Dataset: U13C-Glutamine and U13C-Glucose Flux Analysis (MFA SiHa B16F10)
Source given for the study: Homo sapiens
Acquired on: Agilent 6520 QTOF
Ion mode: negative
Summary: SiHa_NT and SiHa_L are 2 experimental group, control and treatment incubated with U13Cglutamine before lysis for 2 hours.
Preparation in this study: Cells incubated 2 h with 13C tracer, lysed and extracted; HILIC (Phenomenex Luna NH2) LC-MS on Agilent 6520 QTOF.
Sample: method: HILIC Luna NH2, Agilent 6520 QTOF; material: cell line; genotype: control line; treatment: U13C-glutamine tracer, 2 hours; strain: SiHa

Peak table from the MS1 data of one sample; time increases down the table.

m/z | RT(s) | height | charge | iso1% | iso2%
318.143 | 916 | 1.2e3 | - | - | -
444.022 | 916 | 1.0e3 | - | - | -
656.129 | 916 | 1.0e3 | - | - | -
659.122 | 917 | 2.3e3 | - | - | -
265.147 | 917 | 2.3e3 | - | - | -
315.181 | 917 | 2.0e3 | - | - | -
99.056 | 917 | 1.1e3 | - | - | -
641.160 | 917 | 1.1e3 | - | - | -
387.996 | 918 | 2.6e3 | - | - | -
274.089 | 918 | 2.3e3 | - | - | -
283.264 | 918 | 1.4e3 | - | - | -
262.085 | 918 | 1.2e3 | - | - | -
198.960 | 918 | 1.0e3 | - | - | -
294.075 | 918 | 1.0e3 | - | - | -
387.998 | 919 | 2.5e3 | - | - | -
289.068 | 919 | 1.8e3 | - | - | -
711.053 | 919 | 1.1e3 | - | - | -
301.168 | 919 | 1.0e3 | - | - | -
409.978 | 919 | 9.9e2 | - | - | -
717.061 | 920 | 1.3e3 | - | - | -
698.087 | 921 | 1.0e3 | 1 | 47 | -
684.117 | 921 | 1.0e3 | - | - | -
381.987 | 922 | 1.1e3 | - | - | -
199.969 | 923 | 2.4e3 | - | - | -
195.042 | 923 | 1.8e3 | - | - | -
271.095 | 923 | 1.5e3 | - | - | -
193.056 | 923 | 1.5e3 | - | - | -
704.096 | 923 | 1.3e3 | 1 | 44 | -
604.991 | 924 | 3.1e3 | 1 | 52 | -
663.159 | 924 | 1.3e3 | - | - | -
375.157 | 924 | 1.1e3 | - | - | -
683.115 | 926 | 1.4e3 | - | - | -
254.906 | 926 | 1.2e3 | - | - | -
259.127 | 927 | 1.7e3 | - | - | -
431.012 | 927 | 1.3e3 | - | - | -
253.024 | 928 | 1.4e3 | - | - | -
405.157 | 928 | 1.3e3 | - | - | -
245.113 | 929 | 3.2e3 | - | - | -
415.025 | 929 | 1.4e3 | - | - | -
999.926 | 929 | 1.3e3 | - | - | -
